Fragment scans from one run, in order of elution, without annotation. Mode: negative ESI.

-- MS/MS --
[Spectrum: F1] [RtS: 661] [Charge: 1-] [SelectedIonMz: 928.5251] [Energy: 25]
mass	abundance
112.9840	8
283.2627	48
285.2570	20
329.2014	4
329.2461	100
480.3048	14
570.1991	4
792.5493	93
860.5339	9

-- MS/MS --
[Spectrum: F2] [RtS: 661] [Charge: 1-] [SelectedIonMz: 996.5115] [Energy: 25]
mass	abundance
112.9837	49
139.9922	10
161.9468	8
283.2608	42
285.2560	20
305.7963	10
329.2469	96
366.1742	8
411.0746	8
477.2681	9
480.3019	16
777.7267	8
792.5524	100
860.5439	12

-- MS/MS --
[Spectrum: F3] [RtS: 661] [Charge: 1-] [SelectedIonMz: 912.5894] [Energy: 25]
mass	abundance
96.9582	46
112.9837	100
126.9032	8
168.0312	6
227.2752	13
517.2003	5
623.4414	4

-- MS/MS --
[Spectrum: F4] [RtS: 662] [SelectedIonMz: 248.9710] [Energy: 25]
mass	abundance
112.9838	85
136.9078	4
180.9104	14
248.9712	100

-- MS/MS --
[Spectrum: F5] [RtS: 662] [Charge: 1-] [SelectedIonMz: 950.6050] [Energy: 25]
mass	abundance
112.9839	100
259.7461	5
263.8269	5
349.9614	5
815.9012	5
882.5244	20

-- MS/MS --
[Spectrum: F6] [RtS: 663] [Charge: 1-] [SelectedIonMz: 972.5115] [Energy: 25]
mass	abundance
78.0820	4
106.9104	5
112.9837	31
260.0154	4
269.3396	5
283.2624	28
305.2462	100
480.3079	11
594.0613	5
768.5507	87

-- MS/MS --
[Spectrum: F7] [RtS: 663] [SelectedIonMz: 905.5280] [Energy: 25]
mass	abundance
112.9843	9
140.0099	5
196.0344	5
283.2630	35
284.2651	17
305.2466	100
306.2498	61
665.4841	4
768.5536	13
769.5534	97
837.5415	9

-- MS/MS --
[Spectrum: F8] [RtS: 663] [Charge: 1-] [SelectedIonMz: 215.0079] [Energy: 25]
mass	abundance
214.9583	1
215.0078	100

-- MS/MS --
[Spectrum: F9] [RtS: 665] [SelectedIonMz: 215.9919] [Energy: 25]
mass	abundance
144.0071	2
215.9917	100

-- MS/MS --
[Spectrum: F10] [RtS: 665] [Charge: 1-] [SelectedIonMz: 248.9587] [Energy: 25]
mass	abundance
112.9838	100
180.9105	15

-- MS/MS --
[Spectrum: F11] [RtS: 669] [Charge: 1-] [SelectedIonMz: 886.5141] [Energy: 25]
mass	abundance
112.9838	6
259.2405	6
303.2308	100
464.3088	11
750.5402	73
818.5260	7

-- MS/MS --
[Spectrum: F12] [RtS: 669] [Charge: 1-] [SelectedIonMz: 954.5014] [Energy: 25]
mass	abundance
112.9837	26
227.2738	13
259.2410	6
303.2308	100
464.3117	13
465.2971	4
554.2091	9
750.3943	7
750.5401	85
818.5334	19
880.8894	5

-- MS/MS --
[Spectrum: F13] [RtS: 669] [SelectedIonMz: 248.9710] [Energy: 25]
mass	abundance
112.9838	93
180.9104	14
248.9713	100

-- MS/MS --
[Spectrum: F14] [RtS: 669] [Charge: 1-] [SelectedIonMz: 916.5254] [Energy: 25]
mass	abundance
110.9211	6
126.9039	9
180.0702	6
289.1383	6
297.2775	38
303.2305	100
780.5514	69
822.8540	6
848.5130	7
860.1477	7

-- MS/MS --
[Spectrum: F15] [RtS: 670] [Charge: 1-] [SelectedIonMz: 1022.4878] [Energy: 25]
mass	abundance
112.9838	55
275.3015	8
303.2310	94
367.9136	10
395.9294	10
416.6586	11
459.0056	10
554.2107	9
750.5402	100
818.5274	32
915.8683	11
978.9151	11

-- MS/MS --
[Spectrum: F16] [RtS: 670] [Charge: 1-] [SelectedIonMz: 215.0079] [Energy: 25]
mass	abundance
214.9592	1
215.0078	100
215.0465	1
215.0563	1
215.1275	1

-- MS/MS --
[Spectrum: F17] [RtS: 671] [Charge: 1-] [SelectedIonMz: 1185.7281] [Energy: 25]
mass	abundance
78.9575	14
91.8598	12
110.9336	12
152.9938	100
186.1575	12
279.2311	58
407.7421	14
415.2225	16
433.2333	36
695.4641	22
847.1273	15
988.4487	16
1185.7312	25

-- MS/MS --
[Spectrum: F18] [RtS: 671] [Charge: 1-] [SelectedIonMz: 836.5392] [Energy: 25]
mass	abundance
110.9299	4
281.2471	4
283.2617	31
304.2326	5
305.2462	100
480.3066	7
768.5504	45

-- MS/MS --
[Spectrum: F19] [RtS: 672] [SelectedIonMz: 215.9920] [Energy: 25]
mass	abundance
144.0069	2
215.9918	100

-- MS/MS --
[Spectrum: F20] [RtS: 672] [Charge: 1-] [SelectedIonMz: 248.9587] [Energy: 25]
mass	abundance
112.9838	100
180.9106	16

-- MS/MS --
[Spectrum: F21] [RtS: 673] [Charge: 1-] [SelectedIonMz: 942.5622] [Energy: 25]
mass	abundance
112.9838	100
180.9707	8

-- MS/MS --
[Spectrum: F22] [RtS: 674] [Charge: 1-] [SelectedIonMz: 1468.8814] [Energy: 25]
mass	abundance
87.0070	28
158.0437	24
306.0805	100
798.5658	17
1027.7467	15

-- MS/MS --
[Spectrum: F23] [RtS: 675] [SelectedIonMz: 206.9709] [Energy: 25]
mass	abundance
118.9913	17
121.0277	4
162.9810	100
164.8938	5
206.9708	42

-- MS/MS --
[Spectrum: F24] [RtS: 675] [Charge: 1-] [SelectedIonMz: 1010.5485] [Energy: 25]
mass	abundance
112.9837	100
152.8794	5
180.9720	8
189.8370	4
248.8969	8
248.9594	7
258.8842	5
344.2510	5
406.7635	6
458.0494	6

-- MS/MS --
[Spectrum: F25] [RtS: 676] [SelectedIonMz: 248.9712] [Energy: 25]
mass	abundance
112.9838	99
180.9106	13
248.9714	100

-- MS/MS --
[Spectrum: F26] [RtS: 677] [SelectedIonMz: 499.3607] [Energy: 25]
mass	abundance
110.9284	8
125.0952	93
138.0826	7
151.0131	7
165.9320	7
187.0959	55
243.1231	36
252.1304	7
255.2310	100
261.1316	54
294.8845	8
499.3630	51

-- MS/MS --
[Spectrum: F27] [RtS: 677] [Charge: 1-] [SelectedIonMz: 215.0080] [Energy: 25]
mass	abundance
214.9583	1
215.0078	100
215.0470	1
215.0565	1

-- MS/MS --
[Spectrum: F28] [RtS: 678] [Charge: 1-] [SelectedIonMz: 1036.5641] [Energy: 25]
mass	abundance
112.9838	100
180.9715	11
248.9584	6

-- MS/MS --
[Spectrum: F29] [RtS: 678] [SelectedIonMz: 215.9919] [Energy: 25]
mass	abundance
144.0070	2
215.9919	100

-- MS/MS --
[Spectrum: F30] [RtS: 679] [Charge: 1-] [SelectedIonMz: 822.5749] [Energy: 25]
mass	abundance
281.2464	100
283.2620	30
508.3405	4
772.5794	50

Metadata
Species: Mus musculus
MS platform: Thermo Q Exactive Plus Orbitrap
Study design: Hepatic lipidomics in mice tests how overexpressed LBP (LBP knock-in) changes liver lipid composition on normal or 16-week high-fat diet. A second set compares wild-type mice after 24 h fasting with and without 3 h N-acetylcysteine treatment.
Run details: method: negative mode, reversed phase C18; time: 16 weeks; treatment: high-fat diet; material: liver; genotype: wild type
Dataset: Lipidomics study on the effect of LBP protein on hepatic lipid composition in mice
